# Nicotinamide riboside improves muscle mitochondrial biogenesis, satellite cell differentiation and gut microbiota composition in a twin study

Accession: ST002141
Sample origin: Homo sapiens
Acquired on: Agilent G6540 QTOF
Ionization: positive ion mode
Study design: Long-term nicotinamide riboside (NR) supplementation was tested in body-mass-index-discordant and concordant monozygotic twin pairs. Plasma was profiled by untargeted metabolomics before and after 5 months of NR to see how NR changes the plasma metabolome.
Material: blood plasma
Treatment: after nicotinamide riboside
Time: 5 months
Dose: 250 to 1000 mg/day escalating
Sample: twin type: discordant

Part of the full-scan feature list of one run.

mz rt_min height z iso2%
975.313 4.82 6.6e2 - -
473.343 4.82 6.0e2 - -
1168.746 4.83 5.2e2 - -
336.309 4.83 4.8e2 - -
1100.757 4.84 7.3e2 - -
208.132 4.84 6.7e2 - -
1304.724 4.84 4.7e2 1 -
880.831 4.84 4.2e2 - -
1508.684 4.84 3.9e2 - -
173.079 4.85 1.4e3 - -
123.055 4.85 5.7e2 - -
948.814 4.85 5.1e2 - -
295.212 4.85 4.7e2 - -
1288.751 4.85 4.5e2 - -
830.806 4.85 4.0e2 - -
255.098 4.86 1.3e3 - -
139.122 4.86 1.0e3 - -
1032.770 4.86 6.1e2 - -
1372.710 4.86 5.6e2 - -
1440.699 4.86 4.4e2 - -
195.186 4.86 4.3e2 - -
744.852 4.86 3.9e2 - -
360.323 4.87 9.0e2 - -
1236.738 4.87 5.0e2 - -
1152.775 4.87 4.0e2 - -
540.887 4.88 5.8e2 - -
126.107 4.88 4.8e2 - -
409.372 4.88 4.5e2 - -
145.985 4.88 4.2e2 - -
194.022 4.89 2.1e3 - -
133.032 4.89 1.9e3 - -
533.958 4.89 1.0e3 - -
465.970 4.89 9.8e2 - -
397.982 4.89 9.2e2 - -
148.096 4.89 8.4e2 - -
104.053 4.89 8.2e2 - -
805.909 4.89 8.1e2 - -
669.934 4.89 8.1e2 - -
873.897 4.89 8.0e2 - -
601.946 4.89 7.6e2 - -
1009.873 4.89 7.0e2 - -
1077.858 4.89 6.0e2 - -
1145.847 4.89 4.3e2 - -
198.052 4.90 1.9e3 - -
329.996 4.90 1.5e3 - -
737.925 4.90 5.3e2 - -
204.133 4.90 4.5e2 - -
265.115 4.90 4.0e2 - -
90.935 4.90 3.9e2 - -
144.102 4.91 2.2e3 - -
250.178 4.91 9.6e2 - -
227.176 4.91 5.9e2 - -
469.391 4.91 4.7e2 - -
210.158 4.91 4.6e2 - -
351.330 4.91 3.8e2 - -
608.876 4.92 1.1e3 - -
676.861 4.92 5.3e2 - -
225.133 4.92 4.7e2 - -
311.253 4.92 4.1e2 - -
146.118 4.93 1.3e3 - -
420.885 4.93 1.2e3 - -
896.797 4.93 9.9e2 - -
105.954 4.93 9.2e2 - -
828.809 4.93 8.3e2 - -
129.102 4.93 7.1e2 - -
964.785 4.93 6.6e2 - -
558.857 4.93 4.6e2 - -
199.128 4.93 4.1e2 - -
567.894 4.93 3.9e2 - -
692.835 4.94 1.2e3 - -
760.823 4.94 9.1e2 - -
308.294 4.94 6.3e2 - -
707.492 4.94 4.4e2 - -
422.885 4.94 4.4e2 - -
450.322 4.94 4.3e2 - -
762.815 4.94 4.2e2 - -
215.126 4.94 3.9e2 - -
694.841 4.94 3.8e2 - -
216.923 4.95 1.6e3 - -
556.441 4.95 1.2e3 - -
488.873 4.95 1.1e3 - -
336.314 4.95 6.2e2 - -
490.868 4.95 4.7e2 - -
898.797 4.95 3.8e2 - -
556.859 4.96 9.7e2 - -
624.847 4.96 8.8e2 - -
818.777 4.96 4.4e2 - -
146.980 4.97 2.3e3 - -
309.224 4.97 5.4e2 - -
266.223 4.97 4.5e2 - -
413.267 4.98 1.5e3 - -
243.290 4.98 4.0e2 - -
103.955 4.99 1.7e3 - -
408.369 4.99 1.3e3 - -
218.920 4.99 7.2e2 - -
227.171 4.99 5.8e2 - -
242.222 4.99 4.4e2 - -
311.313 4.99 4.0e2 - -
198.159 4.99 3.8e2 - -
288.290 5.00 1.3e3 - -
352.898 5.00 1.2e3 - -
406.330 5.00 8.2e2 - -
685.439 5.00 5.2e2 - -
361.327 5.00 4.7e2 - -
109.076 5.00 4.5e2 - -
144.063 5.00 4.4e2 - -
394.352 5.01 2.1e3 - -
79.990 5.01 7.1e2 - -
284.910 5.01 6.0e2 - -
497.422 5.01 5.5e2 - -
234.221 5.02 4.3e2 - -
280.988 5.03 2.1e3 - -
526.431 5.03 2.1e3 - -
270.959 5.03 1.3e3 - -
452.394 5.03 1.3e3 - -
538.982 5.03 6.6e2 - -
460.967 5.03 6.2e2 - -
761.048 5.04 2.0e3 - -
125.032 5.04 7.1e2 - -
381.027 5.04 7.0e2 - -
840.989 5.04 5.6e2 - -
188.128 5.04 5.4e2 - -
215.138 5.04 4.4e2 - -
586.051 5.04 4.3e2 - -
322.286 5.04 4.2e2 - -
783.031 5.05 2.4e3 - -
259.005 5.05 2.1e3 - -
178.086 5.05 2.0e3 - -
241.155 5.05 1.8e3 - -
234.981 5.05 1.3e3 - -
396.039 5.05 9.1e2 - -
470.998 5.05 8.9e2 - -
382.380 5.05 7.5e2 - -
326.993 5.05 6.6e2 - -
114.055 5.05 6.3e2 - -
239.150 5.05 6.1e2 - -
424.990 5.05 5.2e2 - -
650.973 5.05 5.2e2 - -
348.975 5.06 8.5e2 - -
378.322 5.06 5.4e2 - -
380.337 5.07 1.4e3 - -
143.118 5.07 7.5e2 - -
484.947 5.07 6.4e2 - -
370.956 5.07 6.2e2 - -
338.342 5.08 1.9e3 1 -
483.409 5.08 9.6e2 - -
158.067 5.08 8.4e2 - -
227.156 5.08 4.9e2 - -
311.314 5.08 4.7e2 - -
161.164 5.08 4.0e2 - -
352.898 5.09 6.0e2 - -
384.349 5.09 5.4e2 - -
115.086 5.09 3.9e2 - -
180.049 5.10 1.8e3 - -
222.113 5.10 8.7e2 - -
196.023 5.10 7.4e2 - -
571.461 5.10 6.4e2 - -
218.921 5.10 6.0e2 - -
391.341 5.10 4.8e2 - -
109.075 5.10 4.1e2 - -
140.069 5.11 2.2e3 - -
298.026 5.11 1.3e3 - -
391.283 5.11 1.1e3 - -
239.148 5.11 8.0e2 - -
363.310 5.11 4.9e2 - -
288.087 5.11 4.8e2 - -
430.162 5.12 2.3e3 - -
55.054 5.12 1.1e3 - -
192.061 5.12 6.2e2 - -
80.948 5.13 1.3e3 - -
60.080 5.13 1.2e3 - -
103.040 5.13 9.6e2 - -
501.043 5.13 7.9e2 - -
284.910 5.13 7.4e2 - -
421.956 5.13 5.5e2 - -
285.981 5.13 5.4e2 - -
154.026 5.14 2.2e3 - -
433.054 5.14 2.2e3 - -
363.997 5.14 1.9e3 - -
294.940 5.14 1.7e3 - -
570.100 5.14 1.7e3 - -
200.068 5.14 1.7e3 - -
217.994 5.14 1.7e3 - -
365.068 5.14 1.7e3 - -
216.922 5.14 1.3e3 - -
355.040 5.14 1.3e3 - -
125.021 5.14 1.1e3 - -
569.032 5.14 8.3e2 - -
431.983 5.14 8.0e2 - -
599.230 5.14 6.4e2 - -
353.968 5.14 5.7e2 - -
778.520 5.14 5.2e2 - -
219.990 5.14 4.4e2 - -
176.129 5.15 1.6e3 - -
225.129 5.15 5.6e2 - -
242.224 5.15 4.4e2 - -
359.125 5.16 1.3e3 - -
431.163 5.16 8.5e2 - -
334.138 5.16 5.9e2 - -
512.416 5.17 1.4e3 - -
160.107 5.17 8.6e2 - -
217.104 5.17 6.1e2 - -
237.233 5.17 4.4e2 - -
378.323 5.17 3.9e2 - -
198.127 5.18 2.1e3 - -
136.042 5.18 8.6e2 - -
119.016 5.18 6.7e2 - -
316.320 5.18 4.8e2 - -
469.393 5.18 4.8e2 - -
122.053 5.18 4.0e2 - -
226.159 5.19 8.0e2 - -
174.124 5.19 6.0e2 - -
165.115 5.19 5.5e2 - -
173.091 5.20 1.9e3 - -
114.055 5.20 4.8e2 - -
628.499 5.20 4.0e2 - -
134.967 5.20 3.9e2 - -
336.313 5.20 3.8e2 - -
435.322 5.21 4.5e2 - -
294.938 5.22 8.5e2 - -
513.418 5.22 5.1e2 - -
243.287 5.22 4.9e2 - -
312.326 5.22 4.5e2 - -
453.397 5.23 5.9e2 - -
425.367 5.23 4.6e2 - -
310.311 5.24 1.3e3 1 -
222.113 5.24 8.9e2 - -
275.161 5.24 5.4e2 - -
114.065 5.24 5.0e2 - -
205.068 5.25 1.4e3 - -
382.380 5.25 8.4e2 - -
237.170 5.25 7.6e2 - -
312.362 5.25 4.7e2 - -
251.185 5.26 7.6e2 - -
316.319 5.26 4.4e2 - -
172.109 5.26 4.4e2 - -
615.484 5.26 3.9e2 - -
226.186 5.28 4.3e2 - -
541.450 5.28 3.8e2 - -
212.144 5.29 9.1e2 - -
266.173 5.29 8.6e2 - -
395.357 5.29 8.4e2 - -
295.213 5.29 7.4e2 - -
169.097 5.29 4.2e2 - -
350.326 5.30 1.1e3 - -
212.172 5.30 6.1e2 - -
360.126 5.30 5.9e2 - -
457.162 5.30 5.8e2 - -
333.298 5.30 5.4e2 - -
226.189 5.31 5.0e2 - -
599.234 5.32 1.1e3 1 -
79.990 5.32 8.1e2 - -
223.154 5.32 6.1e2 - -
289.073 5.32 5.8e2 - -
572.233 5.32 4.6e2 - -
387.127 5.32 4.1e2 - -
432.122 5.32 4.0e2 - -
123.044 5.34 2.0e3 - -
119.050 5.34 8.4e2 - -
334.138 5.34 7.5e2 - -
528.196 5.34 6.9e2 - -
474.186 5.34 5.7e2 - -
450.317 5.34 5.6e2 - -
150.113 5.34 4.4e2 - -
416.145 5.35 1.4e3 - -
193.142 5.35 7.6e2 - -
208.134 5.35 5.9e2 - -
446.135 5.35 4.9e2 - -
155.082 5.37 1.3e3 - -
414.269 5.37 6.6e2 - -
142.098 5.37 5.7e2 - -
276.145 5.38 2.1e3 - -
424.363 5.38 1.4e3 - -
309.224 5.38 6.8e2 - -
227.174 5.38 5.7e2 - -
221.026 5.39 1.8e3 - -
277.147 5.39 6.9e2 - -
128.082 5.39 4.6e2 - -
145.985 5.39 4.5e2 - -
90.935 5.39 4.2e2 - -
438.379 5.40 2.4e3 - -
148.097 5.40 7.5e2 - -
472.171 5.40 5.4e2 - -
358.310 5.40 4.3e2 - -
158.092 5.40 4.2e2 - -
263.076 5.40 4.0e2 - -
386.124 5.41 1.1e3 - -
406.330 5.41 1.0e3 - -
288.088 5.41 7.2e2 - -
206.059 5.41 4.2e2 - -
685.435 5.42 1.1e3 1 -
145.049 5.42 6.4e2 - -
125.071 5.42 4.4e2 - -
196.145 5.42 3.9e2 - -
359.125 5.43 2.1e3 - -
330.099 5.43 6.9e2 - -
272.233 5.43 4.1e2 - -
237.233 5.43 4.0e2 - -
241.130 5.44 1.3e3 - -
135.044 5.44 6.0e2 - -
388.355 5.44 4.8e2 - -
195.185 5.44 3.8e2 - -
138.057 5.45 8.1e2 - -
224.095 5.45 6.7e2 - -
189.122 5.45 5.3e2 - -
82.944 5.45 5.0e2 - -
156.949 5.45 4.7e2 - -
188.103 5.46 9.3e2 - -
244.080 5.46 4.4e2 - -
376.300 5.47 8.1e2 - -
208.131 5.47 5.4e2 - -
336.308 5.47 5.0e2 - -
407.332 5.47 4.3e2 - -
152.071 5.48 7.9e2 - -
129.102 5.48 7.2e2 - -
295.209 5.48 5.7e2 - -
156.113 5.48 4.4e2 - -
417.151 5.48 4.1e2 - -
211.104 5.48 4.0e2 - -
263.073 5.48 3.9e2 - -
375.137 5.49 1.5e3 - -
217.057 5.49 1.4e3 - -
211.048 5.49 9.8e2 - -
266.173 5.49 9.3e2 - -
163.060 5.49 7.7e2 - -
377.324 5.49 7.2e2 - -
537.535 5.49 6.2e2 - -
142.095 5.49 5.5e2 - -
309.225 5.49 4.1e2 - -
407.077 5.49 3.8e2 - -
501.199 5.50 2.0e3 1 -
391.102 5.50 1.5e3 - -
220.030 5.50 1.3e3 - -
155.082 5.50 7.7e2 - -
289.069 5.50 4.5e2 - -
275.012 5.50 4.4e2 - -
256.175 5.50 4.1e2 - -
181.093 5.50 4.1e2 - -
265.023 5.51 6.4e2 - -
559.517 5.51 5.9e2 1 -
497.422 5.51 5.8e2 - -
161.128 5.51 5.6e2 - -
212.175 5.51 5.1e2 - -
171.185 5.51 4.1e2 - -
367.142 5.52 8.8e2 - -
57.033 5.52 5.5e2 - -
193.142 5.52 4.9e2 - -
569.379 5.52 3.8e2 - -
413.084 5.53 2.0e3 - -
180.087 5.53 1.8e3 - -
161.092 5.53 7.1e2 - -
182.985 5.54 5.1e2 - -
211.071 5.54 4.9e2 - -
336.313 5.54 4.8e2 - -
145.986 5.54 4.0e2 - -
225.131 5.55 8.0e2 - -
114.055 5.55 5.7e2 - -
513.420 5.56 5.6e2 - -
211.149 5.56 4.5e2 - -
143.082 5.57 1.5e3 - -
243.287 5.57 5.1e2 - -
670.272 5.57 4.7e2 - -
441.998 5.58 2.1e3 - -
463.979 5.58 9.8e2 - -
168.123 5.58 9.5e2 - -
160.097 5.58 9.2e2 - -
239.146 5.58 6.5e2 - -
227.174 5.58 6.2e2 - -
150.112 5.58 5.5e2 - -
295.000 5.59 1.3e3 - -
567.011 5.59 1.2e3 - -
278.125 5.60 2.3e3 - -
148.004 5.60 2.0e3 - -
545.029 5.60 1.8e3 - -
212.104 5.60 1.2e3 - -
251.185 5.60 7.2e2 - -
132.076 5.60 6.2e2 - -
128.018 5.60 6.2e2 - -
383.393 5.60 6.1e2 - -
610.975 5.60 3.8e2 - -
333.299 5.61 4.9e2 - -
169.097 5.61 4.0e2 - -
203.103 5.62 6.3e2 - -
142.097 5.62 5.6e2 - -
187.058 5.63 4.2e2 - -
109.076 5.64 6.6e2 - -
230.095 5.65 9.5e2 - -
203.059 5.65 5.7e2 - -
378.321 5.65 4.8e2 - -
169.062 5.65 4.4e2 - -
199.130 5.66 1.7e3 - -
294.938 5.66 1.4e3 - -
250.177 5.66 9.4e2 - -
173.078 5.66 8.5e2 - -
685.438 5.66 4.9e2 - -
413.266 5.67 1.7e3 - -
158.964 5.67 1.6e3 - -
90.977 5.67 1.5e3 - -
140.068 5.67 1.5e3 - -
430.913 5.67 1.4e3 - -
